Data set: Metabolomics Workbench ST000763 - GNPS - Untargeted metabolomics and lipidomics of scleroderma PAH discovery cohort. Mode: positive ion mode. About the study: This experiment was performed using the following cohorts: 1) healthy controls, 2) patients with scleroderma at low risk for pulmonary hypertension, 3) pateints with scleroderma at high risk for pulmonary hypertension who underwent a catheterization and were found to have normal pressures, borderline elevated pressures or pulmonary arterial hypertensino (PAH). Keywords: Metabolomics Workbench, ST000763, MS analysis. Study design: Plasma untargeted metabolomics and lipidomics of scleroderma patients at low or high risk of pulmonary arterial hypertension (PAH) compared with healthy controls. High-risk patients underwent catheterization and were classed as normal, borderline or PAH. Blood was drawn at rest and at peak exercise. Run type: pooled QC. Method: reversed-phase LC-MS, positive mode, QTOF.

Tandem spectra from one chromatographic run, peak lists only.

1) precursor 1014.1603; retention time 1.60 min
(518.3217,100)
(1014.1498,52)
(519.3230,42)
(459.2483,28)
(460.2502,6)
(104.1077,3)

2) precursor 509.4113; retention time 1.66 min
(509.4138,100)
(436.1784,48)
(492.2335,36)
(229.0016,25)
(184.0736,23)
(491.3381,14)
(468.1832,12)
(59.0637,12)
(474.3691,9)
(435.1627,8)
(183.0378,7)
(185.0801,6)
(104.1065,5)
(229.9977,5)
(492.2971,4)
(230.0114,4)
(492.3856,4)
(165.0318,4)

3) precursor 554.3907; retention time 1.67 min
(496.3397,100)
(184.0727,13)
(554.3919,12)
(478.3270,8)
(104.1077,3)

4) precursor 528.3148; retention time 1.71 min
(469.2904,100)
(339.2923,20)
(104.1094,16)
(425.2619,12)
(387.2883,10)
(161.0187,8)
(504.3447,6)
(478.3397,6)
(498.7820,4)
(345.2894,3)
(313.2640,3)
(510.2964,3)
(321.2121,3)
(86.0999,3)
(119.0858,3)
(289.2642,2)

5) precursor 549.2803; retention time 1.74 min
(184.0735,100)
(59.0633,62)
(532.1961,49)
(504.3412,34)
(297.1451,31)
(337.1856,29)
(185.0759,29)
(435.1690,29)
(119.0880,23)
(437.1852,21)
(104.1094,20)
(133.0639,20)
(531.3796,14)
(519.2617,14)
(504.2333,14)
(466.2263,13)
(207.9288,12)
(504.3572,9)

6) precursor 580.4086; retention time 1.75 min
(522.3553,100)
(580.4095,12)
(184.0736,12)
(504.3436,7)
(104.1079,2)

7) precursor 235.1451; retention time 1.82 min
(220.1235,100)
(235.1483,84)
(205.1013,56)
(218.1116,18)
(203.0860,13)
(204.0937,12)
(219.1147,10)
(190.0718,8)
(202.0759,6)
(189.0802,5)
(98.9726,4)

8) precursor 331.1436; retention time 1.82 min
(235.1474,100)
(220.1235,90)
(331.1460,17)
(205.0968,8)
(313.1346,8)
(223.1451,4)
(150.0252,4)
(98.9835,3)
(91.0546,3)
(299.1201,2)
(131.0817,2)
(149.0245,2)
(204.0856,2)

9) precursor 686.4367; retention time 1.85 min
(546.3174,100)
(686.4326,92)
(591.1730,10)
(546.8173,9)
(599.4219,8)
(203.0074,8)
(104.1075,8)
(504.3545,7)
(262.0837,7)
(668.3198,7)
(548.2906,6)
(532.3314,6)
(319.1988,5)
(603.1682,5)
(684.3010,5)
(669.3236,5)
(669.3400,5)
(341.0162,5)

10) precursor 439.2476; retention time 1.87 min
(319.1953,100)
(439.2456,63)
(379.2189,14)
(263.1295,6)
(135.0810,6)
(207.0995,5)
(133.0657,4)
(305.1664,3)
(107.0873,3)
(161.1318,2)
(159.1186,2)
(320.1983,2)

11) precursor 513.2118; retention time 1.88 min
(457.1508,100)
(513.2158,36)
(184.0725,3)
(186.0767,2)
(455.7063,2)

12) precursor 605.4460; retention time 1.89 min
(325.2113,100)
(522.3521,4)
(88.1139,2)

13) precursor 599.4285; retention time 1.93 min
(319.1937,100)
(512.3634,40)
(219.1730,27)
(526.2891,23)
(511.3542,22)
(470.2333,15)
(510.3533,13)
(184.0731,13)
(59.0632,11)
(539.3326,11)
(179.1073,8)
(104.1059,7)
(582.3396,6)
(493.3440,5)
(492.3445,5)
(581.2264,5)
(511.3695,5)
(436.2411,4)

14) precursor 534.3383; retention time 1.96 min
(534.3431,100)
(433.1543,59)
(475.2682,37)
(377.0920,8)
(474.2689,6)
(478.2133,5)
(335.1771,5)
(517.2562,4)
(321.0279,3)
(104.1071,3)
(489.2180,3)
(279.1144,3)
(146.9830,2)
(244.9969,2)
(329.2902,1)
(223.0516,1)
(105.1106,1)
(119.0839,1)

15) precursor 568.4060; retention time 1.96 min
(510.3557,100)
(568.4081,13)
(184.0733,12)
(492.3432,7)
(104.1083,2)

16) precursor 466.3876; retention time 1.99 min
(403.3552,100)
(431.3500,63)
(413.3396,42)
(449.3614,33)
(279.2347,15)
(259.0141,9)
(389.3418,9)
(395.3281,6)
(319.2583,6)
(239.1479,5)
(333.2818,4)
(385.3377,4)
(260.0150,3)
(214.0565,3)
(187.1554,3)
(287.2393,3)
(147.0213,3)
(261.2589,3)

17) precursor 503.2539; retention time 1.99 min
(503.2536,100)
(447.1891,47)
(313.1153,32)
(171.1171,6)
(283.1038,6)
(420.9796,5)
(83.0526,5)
(133.0665,5)
(227.0481,5)
(257.0641,5)
(420.2257,4)
(175.0191,4)
(369.1808,4)
(447.2266,2)
(435.1696,2)
(399.0850,2)
(391.1232,2)
(183.0400,2)

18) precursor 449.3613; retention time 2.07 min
(431.3571,100)
(403.3579,72)
(413.3388,57)
(393.0835,26)
(389.2066,24)
(59.0648,19)
(88.1135,14)
(195.1379,10)
(414.2910,10)
(413.3535,10)
(279.2356,4)

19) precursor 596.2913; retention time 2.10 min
(596.2892,100)
(88.1133,38)
(578.4794,12)
(536.3057,7)
(560.4686,7)
(417.1636,5)
(432.1147,3)
(578.4934,3)
(561.4518,3)
(533.2196,2)
(525.4578,2)
(499.0672,2)
(279.2438,2)
(476.3122,2)
(543.4999,2)
(422.3767,1)
(224.1719,1)
(543.4719,1)

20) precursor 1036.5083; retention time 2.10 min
(531.2753,100)
(548.2993,40)
(1036.5093,27)
(397.2020,7)
(411.1809,4)
(119.0861,4)
(307.1183,2)
(263.1276,2)

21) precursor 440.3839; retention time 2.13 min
(440.3835,100)
(423.3571,47)
(241.1535,34)
(240.1520,28)
(239.1466,23)
(363.1470,14)
(133.0865,13)
(89.0617,11)
(134.0901,6)
(177.1186,6)
(387.3240,6)
(405.3363,5)
(90.0644,5)
(422.3640,4)
(380.1689,4)
(265.0407,4)
(377.3339,3)
(279.2151,3)

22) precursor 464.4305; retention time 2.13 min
(292.2993,100)
(464.4324,96)
(88.1129,87)
(310.3101,80)
(171.1371,78)
(446.3063,60)
(429.3403,23)
(390.2733,21)
(447.3429,19)
(411.3223,16)
(401.3411,13)
(462.8499,12)
(155.0075,7)
(223.1689,5)
(95.0870,5)
(223.0673,4)
(298.0880,4)
(289.2227,4)

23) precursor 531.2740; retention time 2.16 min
(531.2747,100)
(119.0862,62)
(133.0649,13)
(397.2020,10)
(411.1806,7)
(263.1285,6)
(307.1171,6)
(235.1479,3)
(243.1011,2)
(472.3062,2)
(279.1225,1)
(117.0705,1)
(91.0554,1)

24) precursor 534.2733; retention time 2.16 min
(433.1531,100)
(534.2731,93)
(377.0920,18)
(119.0849,8)
(244.9984,7)
(475.2671,7)
(321.0298,6)
(120.0920,6)
(489.2184,5)
(237.1599,3)
(121.0939,3)
(133.0665,3)
(104.1059,3)
(397.0460,3)
(517.3818,3)
(489.2442,2)

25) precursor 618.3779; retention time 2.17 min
(618.3763,100)
(88.1139,27)
(531.2731,1)
(558.4406,1)
(559.1647,1)
(397.2001,1)

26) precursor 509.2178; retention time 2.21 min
(509.2191,100)
(453.1151,9)
(104.1099,4)
(321.0470,3)
(295.1942,3)
(257.0899,1)
(105.1052,1)
(117.0067,1)

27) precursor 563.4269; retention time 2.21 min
(563.4250,100)
(504.2597,11)
(283.1864,7)
(339.2540,6)
(162.9558,2)
(503.2444,2)
(343.2234,1)
(503.2726,1)
(104.1071,1)
(301.2087,1)
(546.4025,1)
(545.4000,1)
(561.5197,1)
(527.4250,1)
(437.2023,1)
(545.4276,1)
(522.2902,1)

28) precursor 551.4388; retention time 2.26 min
(534.2884,100)
(295.1951,57)
(119.0870,28)
(184.0742,27)
(507.3615,23)
(506.3661,23)
(120.0902,14)
(185.0798,13)
(237.1620,12)
(238.1688,11)
(104.1076,10)
(310.1398,10)
(414.1985,8)
(533.4482,7)
(413.1966,7)
(341.3059,7)
(279.1145,7)
(444.1852,7)

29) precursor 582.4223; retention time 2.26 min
(524.3707,100)
(582.4249,12)
(184.0731,12)
(506.3596,8)
(104.1085,2)

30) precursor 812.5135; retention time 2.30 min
(812.5112,100)
(524.3679,16)
(506.3642,6)
(546.3529,5)
(104.1096,3)
(184.0704,3)
(547.3611,3)
(546.3765,3)
(794.5217,2)
(525.3666,1)
(506.3415,1)
(487.2885,1)
(809.9002,1)
(417.0126,1)
(546.3263,1)
(577.2830,1)
(530.3702,1)
(185.1053,1)

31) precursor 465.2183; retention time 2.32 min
(331.1461,100)
(235.1472,76)
(220.1282,48)
(237.1646,19)
(223.1471,15)
(281.1049,14)
(313.1327,13)
(293.3025,12)
(236.1633,9)
(225.0670,8)
(299.1192,8)
(447.3059,6)
(145.1018,6)
(119.0841,5)
(311.3117,5)
(259.0198,4)
(299.1104,3)
(143.0875,3)

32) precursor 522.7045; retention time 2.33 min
(184.0727,100)
(505.4265,78)
(468.3950,56)
(504.4117,39)
(104.1063,27)
(504.3514,19)
(506.3741,10)

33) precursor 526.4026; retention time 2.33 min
(184.0738,100)
(508.3658,79)
(185.0771,47)
(186.0784,34)
(104.1079,24)
(105.1111,9)
(125.0003,8)
(343.3106,6)
(86.0982,5)
(524.7001,5)
(449.2913,4)
(506.3597,3)
(342.3082,3)

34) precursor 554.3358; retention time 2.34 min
(554.3298,100)
(377.0974,49)
(537.1952,40)
(546.3573,34)
(321.0310,33)
(496.3351,32)
(433.1543,26)
(203.0036,22)
(487.2774,20)
(104.1083,17)
(537.1711,15)
(537.2076,15)
(184.0722,13)
(496.3774,12)
(294.9061,9)
(481.1327,9)
(537.4099,6)
(88.1142,4)

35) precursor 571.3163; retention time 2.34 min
(571.3103,100)
(59.0683,10)
(554.8262,4)
(59.0619,2)

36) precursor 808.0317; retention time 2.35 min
(546.3516,100)
(487.2768,26)
(808.0287,22)
(547.3536,3)
(104.1101,2)

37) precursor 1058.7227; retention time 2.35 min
(1058.7168,100)
(1047.7313,62)
(524.3704,17)
(546.3525,14)
(1048.7456,4)
(487.2800,2)
(525.3716,2)
(526.3818,2)
(538.3802,1)

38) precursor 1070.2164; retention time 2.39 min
(546.3530,100)
(1070.2144,82)
(547.3546,43)
(487.2791,25)
(488.2810,6)
(805.0197,3)
(538.3875,2)

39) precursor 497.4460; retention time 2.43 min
(283.1757,100)
(284.1790,86)
(480.3973,51)
(133.0863,28)
(89.0611,19)
(177.1121,15)
(134.0898,9)
(178.1156,6)
(184.0722,4)
(239.1505,3)
(90.0641,3)
(195.1227,3)
(240.1530,2)

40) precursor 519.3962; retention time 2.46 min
(519.4011,100)
(239.1620,12)
(303.2310,5)
(437.1945,2)
(459.2416,2)
(502.3823,2)
(484.3687,2)
(501.3810,1)
(462.2682,1)
(483.3943,1)
(465.3686,1)
(391.2897,1)
(295.2280,1)
(460.2352,1)
(484.4034,1)
(382.3817,1)
(410.3649,1)
(323.2603,1)

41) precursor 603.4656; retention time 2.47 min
(603.4652,100)
(321.2117,81)
(323.2825,2)
(339.2270,2)

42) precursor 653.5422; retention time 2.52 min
(653.5414,100)
(637.3055,77)
(581.2408,32)
(59.0632,11)
(525.1790,7)
(636.3075,4)
(322.2181,4)
(636.2892,4)
(593.4692,4)
(185.0832,3)
(371.2271,3)
(593.3618,3)
(582.2388,3)
(186.0688,3)
(184.0715,2)
(393.0892,2)
(637.2658,2)
(337.1865,2)

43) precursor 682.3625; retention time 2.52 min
(682.3617,100)
(637.3032,29)
(581.2404,13)
(525.1780,3)
(393.0872,1)
(337.0237,1)

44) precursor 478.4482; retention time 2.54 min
(478.4444,100)
(88.1126,66)
(418.1880,25)
(401.2310,5)
(460.3951,4)

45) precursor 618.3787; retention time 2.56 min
(618.3741,100)
(88.1137,31)
(531.2708,5)
(340.2568,3)
(338.2411,2)
(339.2463,2)
(337.2338,2)
(119.0878,1)
(397.2029,1)
(88.0782,1)
(531.3001,1)
(336.2060,1)

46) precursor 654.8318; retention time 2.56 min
(637.3026,100)
(638.3077,77)
(581.2412,51)
(582.2452,24)
(525.1801,15)
(526.1807,6)
(337.0237,5)
(393.0862,5)
(469.1175,3)

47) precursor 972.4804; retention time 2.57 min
(637.3021,100)
(654.3301,32)
(972.4770,20)
(581.2408,18)
(638.3081,9)
(525.1786,3)
(655.3320,3)

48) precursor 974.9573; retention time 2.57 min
(637.3025,100)
(659.2838,77)
(974.9537,54)
(654.3240,19)
(581.2347,16)
(638.3017,15)
(639.3074,7)
(660.2848,6)
(640.3094,4)
(966.4371,4)
(655.3310,3)

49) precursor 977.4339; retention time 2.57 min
(659.2829,100)
(977.4319,61)
(660.2880,7)

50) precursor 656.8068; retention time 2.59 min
(637.3043,100)
(639.3094,78)
(581.2433,35)
(583.2477,31)
(656.8063,24)
(640.3102,21)
(654.3290,12)
(525.1799,9)
(582.2451,8)
(527.1850,8)
(638.3027,5)
(584.2525,5)
(526.1841,4)
(393.0850,3)
(648.2915,3)
(337.0229,3)

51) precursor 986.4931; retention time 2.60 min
(637.3022,100)
(682.3628,85)
(986.4918,31)
(654.3280,22)
(581.2408,16)
(638.3104,6)
(683.3577,5)
(676.2700,5)
(525.1713,4)
(659.2875,4)
(675.2537,3)
(660.2750,2)
(677.2696,2)

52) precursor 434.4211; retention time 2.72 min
(88.1130,100)
(434.4170,94)
(416.3711,12)
(399.2885,10)
(351.2110,9)
(417.1903,8)
(399.3228,7)
(417.3211,7)
(378.0890,7)
(417.2257,5)
(417.3330,5)
(416.3158,5)
(127.0881,3)
(322.0321,3)
(315.2148,3)
(242.2599,2)
(119.0894,2)

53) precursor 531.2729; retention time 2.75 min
(531.2734,100)
(119.0863,56)
(397.2004,12)
(263.1278,11)
(133.0655,11)
(411.1791,7)
(307.1188,5)
(235.1471,3)
(243.1005,3)
(135.0812,2)
(91.0558,1)
(237.1609,1)

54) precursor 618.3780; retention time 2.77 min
(618.3776,100)
(88.1133,47)
(531.2766,5)
(88.0778,1)
(119.0854,1)
(559.1615,1)

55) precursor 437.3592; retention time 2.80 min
(437.3585,100)
(420.2581,11)
(256.9624,6)
(402.3384,4)
(149.0237,4)
(287.1789,4)
(336.1713,3)
(377.1957,3)
(420.2798,2)
(88.1135,2)
(392.2922,2)
(377.1225,2)
(336.1946,2)
(321.2764,2)
(307.1171,2)
(286.2448,2)
(419.2416,1)
(377.0554,1)

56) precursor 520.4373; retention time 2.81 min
(503.4064,100)
(485.3956,22)
(279.2318,20)
(467.3869,20)
(239.1619,12)
(223.1685,11)
(184.0714,8)
(240.1685,6)
(251.1959,6)
(391.2749,5)
(102.1306,4)
(259.1721,4)
(299.1895,4)
(119.0826,4)
(369.2741,3)
(277.2014,3)
(137.1309,3)
(163.1516,3)

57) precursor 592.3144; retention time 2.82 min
(433.1544,100)
(575.4678,57)
(377.0896,53)
(557.4554,48)
(575.2905,14)
(321.0298,8)
(521.4316,7)
(539.4471,6)
(532.2824,4)
(279.2298,3)
(461.3534,3)
(403.3623,3)
(510.2875,3)
(475.3684,2)
(433.3213,2)
(533.2697,2)
(395.0895,2)

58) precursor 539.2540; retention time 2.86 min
(539.2552,100)
(159.0801,30)
(483.1895,13)
(175.0158,11)
(231.0787,7)
(107.0494,5)
(253.1219,4)
(131.0877,3)
(144.0571,3)
(522.4252,2)
(145.0648,2)
(141.0674,2)
(373.0909,2)
(521.3652,2)
(357.0622,1)
(184.0748,1)
(131.0500,1)
(115.0543,1)

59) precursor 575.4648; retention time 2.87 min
(575.4651,100)
(433.1538,91)
(557.4551,39)
(377.0925,16)
(335.1766,13)
(433.3352,7)
(539.4438,6)
(321.0284,5)
(271.2068,4)
(279.1137,4)
(403.3522,4)
(521.4288,4)
(223.0533,3)
(531.2782,3)
(215.1438,3)
(461.3642,3)
(515.3196,3)
(447.3502,3)

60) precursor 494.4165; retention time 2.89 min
(459.3796,100)
(283.2620,84)
(433.2873,58)
(477.4037,55)
(385.0616,20)
(147.1114,17)
(217.1973,15)
(477.3876,15)
(441.3938,15)
(365.1831,13)
(127.0925,12)
(152.0081,9)
(431.3856,7)
(97.0730,7)
(377.0936,7)
(85.0307,3)

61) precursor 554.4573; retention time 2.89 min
(371.1016,100)
(355.0689,66)
(223.0632,27)
(281.0502,20)
(267.0004,19)
(207.0338,11)
(537.1489,9)
(554.4624,8)
(297.0770,5)
(519.1441,5)
(341.0200,4)
(420.1938,3)
(445.1160,3)
(73.0495,2)
(537.4138,2)
(420.1754,2)

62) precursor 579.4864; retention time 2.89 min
(579.4811,100)
(561.4850,25)
(534.2865,23)
(519.2563,8)
(59.0645,6)
(533.2877,6)
(543.4885,6)
(119.0868,5)
(561.4496,4)
(120.0881,3)
(279.2354,3)
(121.0960,3)
(264.1318,3)
(185.1190,3)
(532.2848,2)
(263.2442,2)
(543.4485,2)
(139.1113,2)

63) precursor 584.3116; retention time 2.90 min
(584.3098,100)
(539.2544,85)
(159.0817,17)
(483.2004,11)
(175.0188,9)
(231.0786,6)
(373.1140,3)
(107.0498,3)
(357.0724,3)
(483.1747,2)
(131.0881,2)
(131.0508,2)
(372.1053,2)
(521.3547,2)

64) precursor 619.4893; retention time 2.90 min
(619.4895,100)
(339.2499,10)
(88.1135,5)
(89.1166,1)
(617.5049,1)

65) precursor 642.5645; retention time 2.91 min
(642.5644,100)
(281.2473,21)
(317.2672,17)
(263.2344,5)
(299.2553,5)
(245.2328,4)
(326.2998,4)
(361.2383,3)
(362.2347,3)
(579.5019,3)
(625.2812,2)
(597.3032,2)
(561.4893,2)
(584.3803,1)
(185.1529,1)
(102.1294,1)
(625.5314,1)
(111.0939,1)

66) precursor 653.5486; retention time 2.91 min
(310.2820,100)
(309.2724,96)
(59.0636,57)
(636.4604,51)
(143.1563,28)
(636.2845,28)
(593.4063,23)
(123.0925,21)
(636.4180,12)
(635.3716,12)
(617.3981,12)
(184.0701,9)
(317.1169,8)
(636.3307,8)
(549.3290,7)
(593.3012,6)
(355.0616,6)
(88.1114,4)

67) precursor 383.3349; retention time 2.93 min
(383.3298,100)
(325.2830,13)
(323.2269,11)
(207.0379,4)
(300.1848,4)
(296.1951,4)
(59.0621,4)
(100.1124,3)
(130.9357,2)
(365.3568,1)
(85.0434,1)

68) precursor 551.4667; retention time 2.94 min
(533.4542,100)
(534.2786,63)
(515.4420,32)
(534.3007,22)
(385.3023,12)
(533.2781,9)
(121.0987,9)
(201.1203,7)
(515.4752,7)
(510.1536,7)
(497.4439,7)
(279.2339,7)
(491.3213,7)
(272.1730,7)
(120.0875,7)
(356.0686,6)
(184.0698,5)
(307.1155,5)

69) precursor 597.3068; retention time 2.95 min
(455.1341,100)
(537.2695,62)
(562.4928,54)
(281.2464,52)
(59.0646,42)
(561.4926,39)
(537.2145,23)
(403.2040,22)
(579.4910,21)
(537.3005,17)
(317.2670,16)
(544.4760,13)
(580.4904,13)
(219.1752,9)
(579.4398,8)
(579.5315,7)
(562.1418,7)
(562.4497,7)

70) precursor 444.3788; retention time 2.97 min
(444.3777,100)
(59.0631,37)
(409.3635,11)
(381.3743,8)
(399.2469,7)
(324.2353,3)
(315.1902,3)
(371.1749,3)
(363.3498,3)
(165.0870,2)
(121.0643,2)
(427.3073,2)
(395.3533,2)
(284.2612,2)
(427.2883,1)
(427.3437,1)
(399.2680,1)
(349.3098,1)

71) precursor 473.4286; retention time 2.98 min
(88.1138,100)
(473.4310,94)
(59.0638,30)
(413.2668,27)
(420.3895,15)
(88.0747,6)
(171.1183,2)

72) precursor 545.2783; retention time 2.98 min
(435.1677,100)
(229.0026,37)
(545.2756,36)
(183.0414,15)
(379.1043,12)
(165.0286,5)

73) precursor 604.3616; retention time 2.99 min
(604.3533,100)
(587.3311,21)
(74.0979,19)
(531.2712,17)
(587.3047,11)
(119.0858,4)
(435.1680,4)
(544.3930,2)
(88.1184,2)
(544.3716,2)
(435.1415,1)
(411.1651,1)
(397.2077,1)
(531.2390,1)
(263.1265,1)
(569.4861,1)
(133.0632,1)
(397.1894,1)

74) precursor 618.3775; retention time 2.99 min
(618.3745,100)
(88.1135,47)
(531.2701,7)
(573.3167,5)
(161.1312,3)
(119.0879,1)
(88.0760,1)
(435.1715,1)
(133.0676,1)
